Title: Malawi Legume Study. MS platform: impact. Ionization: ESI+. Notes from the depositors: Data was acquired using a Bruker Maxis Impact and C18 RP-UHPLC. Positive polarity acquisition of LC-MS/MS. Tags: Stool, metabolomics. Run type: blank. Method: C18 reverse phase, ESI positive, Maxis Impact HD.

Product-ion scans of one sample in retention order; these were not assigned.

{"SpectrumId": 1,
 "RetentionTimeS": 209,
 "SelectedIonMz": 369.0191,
 "peaks": [[247.935, 100], [349.007, 76], [313.951, 61], [285.956, 60], [358.013, 54], [241.069, 46], [339.017, 40], [359.002, 40], [311.950, 39], [356.709, 38], [254.995, 37], [327.972, 37], [176.957, 36], [212.915, 36], [319.677, 36], [268.930, 34], [167.007, 33], [316.950, 33], [322.866, 33], [362.100, 33], [292.180, 32], [188.954, 31], [269.947, 31], [328.002, 31], [328.984, 30], [350.026, 30], [175.005, 29]]}

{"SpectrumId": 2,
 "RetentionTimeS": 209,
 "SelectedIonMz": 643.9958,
 "peaks": [[641.004, 100], [602.015, 34], [641.503, 23], [553.904, 17], [345.155, 16], [278.884, 15], [373.965, 14], [210.010, 14], [259.072, 14], [274.976, 14], [403.017, 14], [473.042, 14], [444.848, 13], [289.941, 13], [296.162, 13], [547.781, 13], [641.164, 13], [185.029, 12], [125.992, 12], [323.025, 12], [275.083, 11], [517.979, 11], [531.976, 11], [313.127, 11], [474.126, 11], [490.941, 11], [581.035, 11], [595.884, 11]]}

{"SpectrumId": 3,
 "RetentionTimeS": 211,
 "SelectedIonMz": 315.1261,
 "peaks": [[149.059, 100], [105.031, 15], [166.937, 11], [245.074, 11], [151.114, 10], [214.041, 10], [150.056, 10], [251.087, 10], [262.921, 10], [85.947, 9], [114.914, 8], [199.031, 8], [95.084, 8], [229.075, 8], [305.964, 8], [106.031, 7], [213.048, 7], [232.895, 7], [294.889, 7], [205.163, 7], [269.184, 7], [182.069, 6], [257.086, 6], [255.127, 5]]}

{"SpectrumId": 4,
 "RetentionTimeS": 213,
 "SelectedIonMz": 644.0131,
 "peaks": [[644.011, 100], [641.007, 33], [602.020, 11], [562.019, 6], [582.013, 6], [582.045, 4], [470.987, 4], [560.049, 4], [206.965, 4], [522.024, 4], [622.024, 4], [628.247, 4], [311.959, 4], [436.003, 4], [518.062, 4], [620.968, 4], [628.468, 4], [641.505, 3], [323.906, 3], [383.474, 3], [331.146, 3], [368.815, 3], [600.711, 3], [641.983, 3], [248.983, 3], [504.933, 3], [597.960, 3], [619.942, 3]]}

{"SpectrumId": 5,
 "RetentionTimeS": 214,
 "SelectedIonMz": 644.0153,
 "peaks": [[641.004, 100], [602.024, 85], [333.889, 24], [521.509, 21], [641.503, 21], [297.993, 20], [308.930, 20], [437.451, 20], [523.556, 20], [526.075, 20], [586.827, 19], [423.149, 18], [621.911, 18], [642.512, 18], [188.139, 17], [587.494, 16], [299.107, 16], [611.674, 15], [260.883, 14], [365.039, 14], [571.985, 14], [603.017, 14], [641.350, 14], [449.112, 14], [637.976, 14], [265.951, 13], [446.982, 13], [322.702, 12]]}

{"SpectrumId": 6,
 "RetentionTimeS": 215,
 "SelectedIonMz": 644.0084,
 "peaks": [[644.009, 100], [641.000, 18], [641.505, 8], [602.019, 7], [642.005, 4], [521.999, 4], [562.021, 3], [517.993, 3], [307.955, 3], [535.815, 3], [120.081, 2], [310.969, 2], [582.007, 2], [459.980, 2], [583.994, 2], [573.037, 2], [622.029, 2], [637.951, 2], [537.759, 2], [204.976, 2], [222.947, 2], [623.036, 2], [558.274, 2], [313.945, 2], [233.009, 2], [296.937, 2], [373.081, 2], [383.904, 2]]}

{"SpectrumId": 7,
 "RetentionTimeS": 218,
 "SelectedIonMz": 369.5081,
 "peaks": [[339.008, 100], [327.996, 68], [311.942, 67], [227.186, 51], [337.962, 48], [358.005, 48], [250.164, 47], [204.977, 44], [254.928, 44], [308.977, 44], [208.928, 43], [295.952, 43], [313.946, 43], [349.002, 43], [350.185, 41], [236.915, 40], [301.955, 40], [308.033, 40], [348.741, 40], [339.826, 39], [350.019, 39], [367.710, 39], [323.998, 37], [336.917, 37], [338.009, 37], [340.000, 37], [169.958, 36], [347.399, 36]]}

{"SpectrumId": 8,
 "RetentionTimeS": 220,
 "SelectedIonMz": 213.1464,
 "peaks": [[213.145, 100], [84.965, 13], [143.994, 13], [156.037, 11], [180.014, 11], [125.985, 10], [132.939, 9], [207.056, 9], [171.011, 9], [188.999, 9], [167.011, 8], [185.013, 8], [201.090, 8], [209.111, 8], [147.989, 8], [162.007, 8], [206.981, 8], [121.100, 7], [198.117, 7], [119.017, 7], [194.945, 7], [195.092, 7], [99.984, 7], [140.920, 7], [165.127, 7], [197.149, 6], [91.055, 6]]}

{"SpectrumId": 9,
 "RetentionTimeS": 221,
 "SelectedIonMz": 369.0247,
 "peaks": [[358.014, 100], [294.182, 71], [268.869, 67], [237.105, 65], [271.932, 63], [117.089, 58], [141.030, 58], [331.211, 58], [333.353, 58], [352.889, 56], [366.423, 56], [310.360, 54], [206.927, 52], [138.982, 50], [203.169, 50], [231.014, 50], [252.930, 50], [271.969, 50], [217.913, 48], [301.064, 48], [318.714, 48], [110.975, 46], [243.946, 46], [338.005, 46], [282.889, 44]]}

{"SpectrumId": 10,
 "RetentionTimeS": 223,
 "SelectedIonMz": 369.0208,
 "peaks": [[308.001, 100], [163.918, 94], [196.945, 94], [349.002, 81], [167.936, 74], [111.046, 72], [202.968, 72], [311.924, 72], [344.995, 68], [351.010, 64], [259.087, 62], [337.693, 62], [132.090, 60], [151.939, 57], [215.025, 57], [253.117, 57], [286.060, 57], [248.963, 55], [254.923, 55], [316.747, 55], [252.930, 53], [270.915, 53], [275.921, 53], [338.999, 53], [343.003, 53], [307.716, 51], [120.973, 49], [160.890, 49]]}

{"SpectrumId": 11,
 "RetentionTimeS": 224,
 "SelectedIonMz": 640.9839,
 "peaks": [[640.987, 100], [602.011, 88], [582.012, 58], [562.006, 56], [475.988, 46], [622.028, 46], [160.995, 42], [179.011, 42], [519.872, 42], [537.076, 42], [460.184, 41], [499.556, 41], [603.036, 40], [448.980, 38], [282.011, 35], [568.746, 35], [301.008, 33], [462.497, 33], [357.302, 32], [509.618, 32], [165.104, 30], [339.225, 28], [340.157, 28], [434.818, 28], [500.904, 28], [533.443, 28], [182.039, 27], [253.720, 27]]}

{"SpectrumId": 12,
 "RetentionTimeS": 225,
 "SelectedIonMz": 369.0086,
 "peaks": [[360.014, 100], [349.001, 85], [348.969, 78], [349.207, 74], [124.015, 67], [212.106, 61], [297.994, 61], [136.110, 56], [339.994, 56], [356.992, 56], [189.091, 54], [345.030, 50], [306.990, 48], [359.026, 48], [121.007, 46], [184.091, 46], [298.954, 46], [333.789, 46], [340.073, 46], [355.953, 44], [289.982, 43], [348.005, 43], [203.073, 41], [251.948, 41], [328.883, 41]]}

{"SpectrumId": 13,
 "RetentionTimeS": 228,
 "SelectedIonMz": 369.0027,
 "peaks": [[358.005, 100], [247.934, 75], [344.717, 62], [350.997, 61], [147.948, 59], [284.936, 59], [353.327, 59], [348.012, 54], [282.950, 52], [298.991, 52], [271.928, 50], [334.951, 50], [208.970, 48], [150.051, 46], [264.989, 46], [314.945, 46], [331.946, 46], [202.979, 45], [232.916, 45], [264.017, 43], [281.024, 43], [359.247, 43]]}

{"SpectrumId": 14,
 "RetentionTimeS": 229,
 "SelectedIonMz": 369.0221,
 "peaks": [[358.014, 100], [348.009, 46], [247.938, 43], [186.134, 40], [360.004, 35], [126.105, 30], [338.003, 29], [348.705, 28], [311.948, 26], [329.223, 25], [254.951, 24], [330.240, 23], [85.036, 22], [194.972, 22], [306.338, 22], [151.096, 21], [208.962, 21], [360.735, 21], [255.922, 20], [264.930, 20], [235.963, 20], [296.937, 20], [299.955, 20], [305.023, 20], [353.240, 20], [246.918, 19], [316.951, 19], [317.857, 19]]}

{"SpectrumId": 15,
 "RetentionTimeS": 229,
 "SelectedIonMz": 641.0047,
 "peaks": [[641.006, 100], [602.029, 48], [393.976, 31], [351.972, 29], [438.807, 24], [246.918, 21], [314.873, 21], [526.030, 20], [498.970, 20], [101.069, 18], [542.023, 18], [574.848, 18], [323.043, 18], [521.973, 18], [576.914, 18], [444.990, 17], [515.153, 17], [251.950, 16], [341.042, 16], [367.185, 16], [576.858, 16], [603.012, 16], [210.969, 15], [255.075, 15], [277.893, 15], [311.947, 15], [474.922, 15], [600.034, 15]]}

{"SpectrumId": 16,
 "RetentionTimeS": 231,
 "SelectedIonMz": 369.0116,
 "peaks": [[353.963, 100], [168.003, 80], [358.015, 80], [207.090, 78], [285.951, 76], [349.008, 76], [349.973, 70], [247.934, 69], [327.955, 65], [341.280, 61], [109.061, 59], [332.933, 57], [347.058, 56], [248.957, 54], [288.979, 54], [137.057, 52], [251.927, 52], [340.009, 52], [207.990, 50], [241.949, 48], [339.001, 48], [354.708, 48], [228.937, 46], [247.910, 46], [357.946, 46], [168.976, 44], [315.709, 44], [252.026, 43]]}

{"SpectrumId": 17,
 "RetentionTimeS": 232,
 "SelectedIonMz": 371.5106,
 "peaks": [[247.933, 100], [358.006, 70], [348.001, 69], [349.000, 62], [243.949, 59], [246.928, 52], [335.930, 38], [245.945, 37], [353.102, 37], [327.005, 36], [141.092, 32], [311.191, 32], [312.949, 32], [357.376, 32], [253.944, 31], [265.920, 31], [296.926, 31], [138.988, 30], [278.915, 30], [280.060, 30], [348.750, 30], [120.030, 29], [361.850, 29]]}

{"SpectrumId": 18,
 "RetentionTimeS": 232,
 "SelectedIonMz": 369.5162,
 "peaks": [[247.937, 100], [338.996, 88], [286.989, 84], [300.215, 84], [360.006, 84], [121.103, 78], [297.994, 78], [348.006, 77], [349.012, 70], [251.916, 67], [224.989, 64], [212.917, 61], [269.933, 61], [339.988, 59], [348.201, 59], [123.046, 55], [349.111, 55], [350.299, 52], [366.061, 52], [225.998, 50], [324.996, 50], [331.951, 50], [342.171, 48], [295.991, 45], [105.029, 44], [229.918, 44], [329.060, 44], [358.000, 44]]}

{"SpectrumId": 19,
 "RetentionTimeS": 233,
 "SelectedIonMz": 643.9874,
 "peaks": [[641.001, 100], [641.495, 43], [602.023, 39], [622.033, 31], [233.066, 24], [314.047, 23], [640.814, 23], [216.916, 22], [169.962, 21], [477.341, 21], [587.434, 21], [271.919, 20], [326.895, 20], [337.100, 20], [628.251, 20], [99.989, 19], [310.862, 19], [366.897, 19], [512.814, 19], [526.628, 19], [583.020, 19], [518.008, 18], [584.691, 18], [191.955, 17], [477.864, 17], [303.917, 17], [586.970, 17], [602.972, 17]]}

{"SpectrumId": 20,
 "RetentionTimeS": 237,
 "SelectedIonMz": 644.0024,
 "peaks": [[644.011, 100], [602.031, 18], [641.000, 13], [641.500, 8], [400.022, 5], [394.952, 4], [520.168, 4], [456.684, 4], [210.897, 4], [467.538, 4], [560.436, 4], [326.086, 4], [530.988, 4], [550.939, 4], [453.135, 3], [623.530, 3], [280.972, 3], [253.957, 3], [464.397, 3], [626.389, 3], [322.131, 3], [638.962, 3], [194.037, 3], [424.364, 3], [438.953, 3], [469.525, 3], [641.938, 3], [153.021, 3]]}

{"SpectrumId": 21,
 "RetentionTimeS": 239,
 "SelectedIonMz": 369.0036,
 "peaks": [[327.953, 100], [307.990, 98], [299.319, 96], [291.938, 91], [338.011, 87], [206.801, 82], [347.811, 80], [229.921, 78], [120.982, 76], [296.978, 76], [349.012, 76], [252.894, 73], [338.204, 73], [309.080, 69], [357.818, 67], [316.994, 64], [347.965, 64], [347.999, 64], [167.999, 62], [369.007, 62], [247.934, 60], [348.398, 60], [227.916, 58], [359.416, 58], [123.080, 56], [264.931, 56], [307.000, 56], [311.945, 56]]}

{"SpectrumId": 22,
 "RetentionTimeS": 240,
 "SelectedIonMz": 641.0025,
 "peaks": [[602.023, 100], [641.002, 100], [500.001, 51], [254.980, 45], [316.962, 45], [522.998, 45], [536.117, 44], [288.929, 41], [437.920, 41], [102.052, 39], [326.948, 39], [494.659, 37], [576.853, 35], [282.887, 34], [621.984, 34], [118.002, 33], [153.020, 33], [171.974, 33], [246.920, 33], [197.952, 32], [461.012, 32], [594.465, 32], [603.037, 32], [568.799, 30], [155.018, 29], [241.942, 29], [397.019, 29], [518.010, 29]]}

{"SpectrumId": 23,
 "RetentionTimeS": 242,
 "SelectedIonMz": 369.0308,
 "peaks": [[247.932, 100], [347.997, 88], [269.927, 60], [367.192, 60], [156.075, 57], [118.096, 54], [275.992, 54], [289.930, 49], [358.004, 49], [239.058, 45], [143.003, 43], [213.965, 42], [359.041, 40], [120.976, 39], [129.047, 39], [183.036, 39], [238.048, 39], [298.991, 39], [301.966, 39], [360.031, 39], [276.917, 37], [292.921, 37], [327.869, 37], [357.699, 36]]}

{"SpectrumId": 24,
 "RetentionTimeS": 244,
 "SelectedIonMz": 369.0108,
 "peaks": [[348.734, 100], [243.946, 81], [338.691, 81], [313.939, 79], [223.981, 74], [244.924, 67], [172.956, 60], [250.937, 59], [285.943, 57], [347.398, 55], [255.996, 53], [276.953, 53], [348.217, 53], [349.001, 53], [349.192, 52], [358.028, 52], [310.908, 50], [361.005, 50], [351.124, 48], [118.985, 47], [365.930, 47], [163.947, 45], [344.214, 45], [369.009, 45]]}

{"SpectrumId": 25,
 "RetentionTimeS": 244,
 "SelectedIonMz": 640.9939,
 "peaks": [[602.012, 100], [517.992, 29], [275.115, 27], [582.005, 25], [200.905, 24], [638.648, 21], [379.845, 20], [206.951, 19], [347.186, 19], [285.055, 18], [414.790, 18], [540.973, 18], [205.949, 17], [581.970, 17], [539.975, 17], [583.041, 17], [622.030, 17], [413.969, 16], [189.124, 16], [237.023, 16], [359.040, 16], [616.972, 16], [165.941, 15], [370.984, 15], [603.042, 15], [230.961, 14], [417.869, 14], [475.008, 14]]}

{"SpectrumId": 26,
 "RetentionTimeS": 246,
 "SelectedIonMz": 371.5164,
 "peaks": [[349.006, 100], [311.951, 41], [358.007, 31], [338.695, 29], [317.202, 28], [339.713, 24], [317.001, 23], [348.664, 22], [162.007, 22], [310.960, 21], [207.015, 20], [251.905, 20], [357.744, 20], [354.976, 19], [306.997, 19], [328.997, 19], [269.939, 18], [229.861, 18], [266.929, 17], [289.061, 17], [332.955, 17]]}

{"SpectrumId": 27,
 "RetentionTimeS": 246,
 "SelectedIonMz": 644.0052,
 "peaks": [[644.009, 100], [640.996, 19], [602.021, 7], [641.524, 6], [622.026, 3], [611.986, 3], [151.006, 3], [603.024, 3], [167.015, 2], [223.049, 2], [546.676, 2], [637.953, 2], [520.998, 2], [420.700, 2], [514.439, 2], [159.003, 2], [237.148, 2], [598.050, 2], [642.008, 2], [480.755, 2], [249.065, 2], [269.001, 2], [209.991, 2], [287.946, 2], [511.923, 2], [638.946, 2], [299.997, 2], [479.216, 2]]}

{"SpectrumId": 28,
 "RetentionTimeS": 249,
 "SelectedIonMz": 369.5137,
 "peaks": [[349.007, 100], [359.998, 50], [254.924, 40], [247.932, 38], [337.970, 28], [230.923, 26], [141.004, 26], [357.997, 24], [338.995, 24], [161.128, 21], [185.952, 21], [288.715, 21], [147.007, 20], [168.031, 20], [259.044, 19], [289.209, 19], [328.010, 19], [243.961, 18], [309.000, 18], [78.908, 17], [340.332, 17], [348.725, 17], [355.943, 17]]}

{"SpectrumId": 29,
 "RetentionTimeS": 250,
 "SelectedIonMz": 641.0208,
 "peaks": [[602.016, 100], [641.011, 61], [562.007, 50], [637.324, 48], [495.914, 44], [630.313, 44], [256.793, 41], [217.084, 38], [558.041, 38], [247.922, 35], [605.988, 33], [212.919, 32], [312.950, 31], [132.938, 28], [247.902, 28], [287.096, 28], [311.944, 28], [379.220, 27], [454.942, 27], [590.847, 27], [205.052, 26], [541.999, 26], [178.964, 25], [359.043, 25], [538.797, 25], [586.064, 25], [603.016, 25], [630.106, 25]]}

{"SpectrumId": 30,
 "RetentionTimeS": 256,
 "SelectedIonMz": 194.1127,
 "peaks": [[135.041, 100], [136.047, 70], [140.035, 42], [127.023, 38], [99.975, 37], [93.065, 35], [149.101, 34], [149.936, 34], [170.957, 34], [137.050, 32], [163.082, 32], [159.098, 30], [164.044, 30], [180.911, 30], [170.981, 27], [178.017, 24], [142.985, 23]]}

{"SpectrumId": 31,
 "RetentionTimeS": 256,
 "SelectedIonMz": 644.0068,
 "peaks": [[644.012, 100], [641.001, 16], [641.499, 5], [642.002, 5], [341.031, 4], [197.009, 4], [602.018, 4], [622.036, 4], [330.350, 4], [430.704, 4], [512.990, 4], [406.725, 3], [312.969, 3], [440.946, 3], [558.980, 3], [506.566, 3], [293.007, 3], [186.058, 2], [205.044, 2], [429.863, 2], [522.348, 2], [545.254, 2], [417.068, 2], [549.013, 2], [185.948, 2], [343.179, 2], [212.920, 2], [260.946, 2]]}

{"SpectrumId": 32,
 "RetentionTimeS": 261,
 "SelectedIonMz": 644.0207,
 "peaks": [[641.002, 100], [602.019, 57], [641.499, 35], [446.403, 26], [250.047, 26], [252.901, 26], [448.281, 24], [326.956, 23], [368.287, 23], [623.462, 23], [328.105, 21], [290.944, 21], [599.022, 21], [146.094, 20], [211.970, 20], [462.717, 20], [352.908, 19], [397.067, 19], [174.958, 18], [309.949, 18], [521.458, 18], [622.009, 18], [136.992, 18], [534.495, 18], [582.031, 18], [599.949, 18], [601.944, 18], [168.042, 17]]}

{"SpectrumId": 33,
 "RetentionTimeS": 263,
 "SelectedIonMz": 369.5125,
 "peaks": [[247.933, 100], [254.933, 80], [358.007, 73], [350.013, 46], [348.700, 44], [229.926, 43], [190.165, 37], [154.050, 36], [173.027, 36], [193.119, 36], [349.002, 36], [318.959, 35], [348.743, 35], [355.190, 34], [161.132, 33], [224.981, 31], [163.148, 29], [260.852, 29], [299.983, 29], [185.947, 28], [206.965, 28], [288.994, 28], [322.771, 28], [156.994, 27]]}

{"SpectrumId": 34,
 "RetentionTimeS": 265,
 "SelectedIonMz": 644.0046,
 "peaks": [[644.008, 100], [641.000, 11], [623.011, 8], [602.024, 5], [455.986, 5], [636.732, 5], [206.971, 4], [582.024, 4], [500.801, 4], [481.004, 4], [468.070, 4], [113.962, 4], [344.166, 4], [495.592, 4], [534.603, 4], [641.512, 4], [532.424, 3], [547.139, 3], [582.761, 3], [360.919, 3], [592.581, 3], [238.891, 3], [336.911, 3], [519.497, 3], [622.040, 3], [642.013, 3], [140.996, 3], [244.918, 3]]}

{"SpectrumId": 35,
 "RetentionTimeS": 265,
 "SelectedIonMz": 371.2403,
 "peaks": [[371.242, 100], [358.004, 45], [297.992, 41], [348.002, 32], [338.999, 28], [311.948, 27], [345.993, 23], [348.999, 23], [336.977, 19], [347.921, 19], [247.938, 19], [302.757, 18], [355.949, 18], [367.967, 17], [246.920, 16], [359.010, 16], [147.112, 16], [169.008, 16], [307.676, 16], [347.025, 16], [369.019, 16], [170.990, 15], [297.681, 15], [188.119, 14], [337.983, 14], [134.011, 14], [241.062, 14], [295.039, 13]]}

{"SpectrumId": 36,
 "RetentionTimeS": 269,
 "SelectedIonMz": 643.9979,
 "peaks": [[640.993, 100], [602.015, 93], [512.008, 53], [124.087, 46], [376.855, 45], [600.036, 45], [347.031, 42], [378.180, 42], [404.876, 41], [626.058, 41], [174.002, 39], [342.057, 39], [563.346, 38], [164.979, 37], [234.149, 37], [491.875, 37], [343.070, 36], [641.511, 34], [250.008, 33], [309.008, 33], [595.343, 33], [201.117, 32], [238.927, 32], [618.796, 32], [129.101, 30], [220.871, 30], [430.298, 30], [516.842, 30]]}

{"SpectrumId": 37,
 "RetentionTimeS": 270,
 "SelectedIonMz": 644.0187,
 "peaks": [[644.013, 100], [641.008, 17], [337.114, 5], [602.044, 3], [458.985, 3], [617.909, 3], [155.004, 3], [327.968, 3], [582.001, 3], [169.990, 2], [260.939, 2], [496.413, 2], [622.016, 2], [641.261, 2], [151.007, 2], [614.125, 2], [351.022, 2], [441.519, 2], [480.149, 2], [212.914, 2], [559.809, 2], [602.002, 2], [606.017, 2], [569.018, 2], [620.915, 2], [315.137, 2], [579.990, 2], [622.064, 2]]}

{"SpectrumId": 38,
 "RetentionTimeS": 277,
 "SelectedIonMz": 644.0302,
 "peaks": [[641.006, 100], [582.024, 40], [353.961, 38], [534.338, 36], [591.066, 36], [602.031, 36], [233.870, 34], [297.982, 31], [276.977, 30], [133.970, 29], [156.949, 29], [197.036, 28], [641.496, 27], [248.981, 26], [622.071, 26], [633.040, 26], [640.215, 26], [245.013, 25], [355.899, 25], [447.031, 25], [494.823, 25], [500.050, 25], [383.872, 24], [389.044, 24], [597.973, 24], [623.075, 24], [204.970, 23], [290.926, 23]]}

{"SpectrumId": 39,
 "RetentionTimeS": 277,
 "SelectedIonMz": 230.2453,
 "peaks": [[230.246, 100], [209.063, 11], [167.020, 9], [99.991, 8], [224.936, 8], [153.019, 7], [209.192, 7], [85.100, 6], [181.013, 6], [220.037, 6], [203.127, 5], [215.105, 5], [183.010, 4], [164.023, 4], [187.803, 4]]}

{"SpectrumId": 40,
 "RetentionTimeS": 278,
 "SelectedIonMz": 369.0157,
 "peaks": [[349.002, 100], [314.001, 63], [211.151, 51], [308.987, 49], [339.027, 47], [343.875, 46], [357.249, 46], [339.218, 45], [360.019, 45], [247.932, 37], [273.995, 37], [348.679, 37], [285.958, 36], [329.741, 36], [348.053, 36], [283.903, 33], [290.037, 33], [352.945, 33], [357.003, 33], [245.934, 32], [300.019, 32], [329.962, 32]]}

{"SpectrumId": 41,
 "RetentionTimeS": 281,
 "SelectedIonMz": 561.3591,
 "peaks": [[561.362, 100], [493.277, 13], [488.001, 13], [522.965, 13], [450.986, 12], [488.242, 12], [278.875, 12], [330.935, 11], [246.946, 11], [492.867, 11], [169.026, 10], [371.937, 9], [450.011, 9], [468.060, 9], [136.919, 8], [223.030, 8], [445.111, 8], [173.110, 8], [474.539, 8], [479.027, 8], [478.959, 8], [486.070, 8], [216.952, 7], [455.550, 7], [189.081, 7], [293.037, 7], [397.040, 7], [249.734, 6]]}

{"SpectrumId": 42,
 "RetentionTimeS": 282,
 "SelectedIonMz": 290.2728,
 "peaks": [[290.270, 100], [242.248, 33], [263.042, 11], [121.101, 10], [82.936, 10], [179.140, 10], [237.904, 9], [231.026, 8], [257.142, 8], [171.018, 8], [243.000, 8], [85.100, 7], [220.024, 7], [154.999, 7], [231.073, 7], [190.050, 6], [189.089, 6], [192.959, 6], [220.925, 6], [236.959, 5]]}

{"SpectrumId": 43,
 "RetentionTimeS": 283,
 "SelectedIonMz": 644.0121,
 "peaks": [[644.013, 100], [602.023, 12], [641.003, 12], [641.499, 7], [512.984, 7], [265.075, 6], [351.981, 6], [554.988, 6], [504.765, 6], [540.008, 6], [330.876, 5], [435.988, 5], [413.058, 5], [462.101, 5], [436.989, 5], [598.083, 5], [298.930, 4], [524.864, 4], [575.025, 4], [618.995, 4], [254.925, 4], [270.919, 4], [357.062, 4], [410.027, 4], [176.977, 4], [247.054, 4], [440.876, 4], [414.935, 4]]}

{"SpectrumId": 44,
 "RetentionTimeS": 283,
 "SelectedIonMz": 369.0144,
 "peaks": [[358.012, 100], [348.001, 72], [348.742, 58], [348.305, 45], [228.970, 44], [326.933, 42], [328.997, 41], [273.111, 40], [299.992, 40], [349.003, 40], [247.930, 39], [229.079, 35], [296.999, 35], [367.143, 35], [120.088, 34], [322.207, 34], [352.023, 34], [81.032, 33], [263.078, 33], [266.891, 33], [299.060, 33], [320.674, 33], [129.058, 32], [265.946, 32], [332.066, 32], [224.947, 30], [338.669, 30]]}

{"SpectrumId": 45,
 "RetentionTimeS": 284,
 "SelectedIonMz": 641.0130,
 "peaks": [[641.005, 100], [582.011, 67], [582.112, 60], [475.986, 57], [455.981, 45], [178.941, 44], [577.614, 43], [639.299, 43], [219.016, 37], [328.001, 37], [406.987, 37], [620.198, 37], [622.049, 37], [345.190, 36], [596.160, 36], [637.491, 36], [457.722, 35], [365.944, 33], [391.003, 33], [564.990, 33], [315.058, 32], [373.042, 32], [534.808, 32], [601.717, 32], [638.423, 32], [367.229, 31], [469.115, 31], [516.040, 31]]}

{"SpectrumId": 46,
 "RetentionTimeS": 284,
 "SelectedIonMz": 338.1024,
 "peaks": [[137.057, 100], [287.117, 97], [135.117, 94], [329.167, 91], [310.935, 88], [191.099, 85], [305.923, 85], [315.178, 82], [261.008, 79], [79.051, 70], [175.147, 70], [321.012, 70], [275.191, 67], [313.187, 67], [109.063, 64], [257.910, 64], [173.105, 58], [328.164, 58], [317.175, 55], [240.955, 52], [308.888, 52], [202.014, 48]]}

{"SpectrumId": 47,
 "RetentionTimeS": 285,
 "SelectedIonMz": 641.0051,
 "peaks": [[641.000, 100], [602.034, 76], [319.959, 62], [553.986, 39], [568.850, 36], [396.882, 35], [278.980, 34], [468.236, 33], [619.008, 33], [243.088, 31], [142.084, 30], [274.920, 30], [537.860, 30], [441.076, 29], [620.004, 29], [229.922, 28], [313.091, 28], [470.883, 28], [563.015, 28], [591.988, 28], [310.972, 27], [252.993, 26], [313.061, 26], [367.988, 26], [564.778, 26], [621.032, 26], [387.259, 25], [495.015, 25]]}

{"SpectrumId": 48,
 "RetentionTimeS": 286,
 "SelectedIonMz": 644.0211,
 "peaks": [[644.013, 100], [641.000, 9], [432.009, 8], [602.013, 8], [438.216, 8], [329.860, 8], [534.390, 8], [290.923, 8], [371.036, 7], [388.866, 7], [614.987, 7], [622.021, 7], [339.964, 7], [185.787, 6], [286.877, 6], [271.158, 6], [304.838, 6], [388.944, 6], [306.860, 6], [277.940, 5], [330.871, 5], [232.930, 5], [361.043, 5], [414.951, 5], [539.024, 5], [542.448, 5], [640.949, 5], [178.036, 5]]}

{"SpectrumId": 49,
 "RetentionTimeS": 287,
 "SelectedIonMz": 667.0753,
 "peaks": [[622.030, 100], [545.939, 17], [554.083, 14], [373.970, 12], [499.069, 11], [581.018, 11], [623.035, 11], [388.275, 11], [539.998, 11], [353.778, 11], [502.823, 11], [594.536, 11], [86.099, 10], [477.996, 10], [645.039, 10], [563.091, 10], [266.293, 10], [534.044, 9], [465.977, 9], [570.999, 9], [459.067, 9], [246.958, 8], [208.978, 8], [283.051, 8], [472.292, 8], [532.860, 8], [240.905, 8], [398.892, 8]]}

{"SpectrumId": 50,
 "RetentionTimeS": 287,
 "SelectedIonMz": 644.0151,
 "peaks": [[644.008, 100], [641.011, 6], [602.007, 4], [339.245, 3], [335.334, 3], [640.481, 3], [117.996, 3], [535.959, 3], [603.038, 3], [528.037, 3], [329.029, 2], [433.998, 2], [494.810, 2], [573.000, 2], [581.549, 2], [252.987, 2], [447.024, 2], [465.860, 2], [597.942, 2], [187.029, 2], [501.448, 2], [526.893, 2], [585.806, 2], [321.125, 2], [361.875, 2], [506.788, 2], [642.015, 2], [279.192, 2]]}

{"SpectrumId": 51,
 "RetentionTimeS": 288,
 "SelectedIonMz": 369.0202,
 "peaks": [[349.001, 100], [360.014, 92], [358.017, 85], [339.007, 71], [357.399, 66], [102.878, 58], [289.029, 58], [367.352, 58], [328.805, 53], [339.706, 51], [271.909, 49], [131.015, 46], [188.886, 42], [224.939, 42], [355.958, 42], [227.956, 41], [358.087, 41], [149.060, 39], [174.940, 39], [212.908, 39], [347.992, 39], [348.774, 39]]}
